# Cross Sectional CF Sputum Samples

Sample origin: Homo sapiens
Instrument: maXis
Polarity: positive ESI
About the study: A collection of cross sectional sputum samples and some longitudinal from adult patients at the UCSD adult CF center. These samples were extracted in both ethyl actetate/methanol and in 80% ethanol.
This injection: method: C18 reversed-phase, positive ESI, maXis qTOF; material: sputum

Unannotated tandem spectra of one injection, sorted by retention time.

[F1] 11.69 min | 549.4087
90.9791   63; 104.0112   55; 105.0029   55; 147.0151   54; 162.0516   58; 169.9990   75; 176.0644   61; 208.8847   66; 213.0047   56; 218.9162   53;
226.9521   59; 241.0475   54; 276.0834   56; 286.8216   53; 344.2563   57; 363.0897   57; 420.9629   55; 549.4110   100

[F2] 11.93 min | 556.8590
90.9755   49; 161.0356   42; 163.0042   43; 176.0686   50; 206.9009   44; 219.9209   39; 226.9528   100; 233.0226   51; 238.8945   41; 245.1350   45;
314.0516   45; 353.8336   49; 353.9121   45; 363.9410   42; 371.1630   41; 392.8880   48; 410.4285   55; 486.9400   45

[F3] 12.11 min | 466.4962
80.9499   7; 105.0680   8; 113.9106   8; 158.1679   8; 161.0787   9; 162.9994   7; 166.0745   8; 184.8908   7; 214.2132   20; 223.8834   7;
242.2448   19; 243.2437   7; 270.2725   17; 314.1931   7; 343.8764   7; 382.1937   7; 464.3462   8; 466.4951   100

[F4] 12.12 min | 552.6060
98.9175   17; 104.0106   16; 123.0200   14; 162.0490   14; 184.8864   15; 216.9296   15; 242.8439   15; 254.2381   14; 254.2839   34; 282.2740   14;
282.3132   14; 291.9719   18; 297.0618   15; 310.3396   17; 494.5635   16; 508.5494   20; 509.5484   18; 550.6256   100

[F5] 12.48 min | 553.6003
80.9463   13; 82.9473   13; 218.9171   13; 226.2545   14; 226.9513   13; 254.2853   24; 255.2312   14; 281.2902   13; 281.3402   13; 282.2812   16;
282.3134   43; 508.5417   100; 509.5470   65; 509.6055   13; 510.5457   16; 520.5878   19; 550.6242   52; 551.6313   33

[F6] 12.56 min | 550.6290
107.9673   11; 162.0496   20; 162.9898   10; 170.9599   13; 176.0659   12; 176.9771   11; 202.9918   14; 228.0337   14; 254.2872   28; 265.0233   11;
281.0678   11; 282.3148   19; 360.3000   15; 402.2600   12; 492.5560   27; 508.5430   26; 528.0946   11; 550.6277   100

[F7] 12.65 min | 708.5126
198.0823   7; 216.9216   11; 311.3031   8; 439.2011   11; 495.2672   44; 495.3657   7; 496.2655   12; 497.2666   10; 505.1740   6; 551.3277   77;
552.3282   35; 553.0317   6; 607.3901   100; 608.3951   43; 663.4534   71; 664.4572   30; 665.4592   8; 706.4847   8

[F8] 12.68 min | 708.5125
147.1208   6; 200.9579   6; 216.9244   9; 243.9509   6; 439.2053   9; 495.2659   37; 496.2659   7; 551.3281   100; 552.3275   26; 553.3323   10;
607.3908   94; 608.3961   33; 609.3918   11; 663.4518   90; 664.4562   39; 665.4635   11; 687.4387   8; 708.5049   9

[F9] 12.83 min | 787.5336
87.9785   9; 124.0869   100; 125.0694   8; 126.0634   7; 127.0881   9; 129.9161   9; 162.0466   7; 184.0689   27; 185.0722   8; 216.9227   12;
226.9519   8; 234.0307   7; 264.8576   7; 297.0929   8; 377.9543   8; 390.7603   7; 696.4168   7; 720.0264   9

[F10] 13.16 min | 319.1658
80.9465   11; 153.1019   11; 184.8875   38; 185.0968   11; 185.8873   14; 206.0163   12; 212.1069   17; 215.0875   12; 234.1051   11; 237.1137   32;
261.1088   11; 262.1024   13; 264.1293   14; 278.1406   18; 300.1300   13; 303.1336   19; 303.1821   11; 319.1651   100
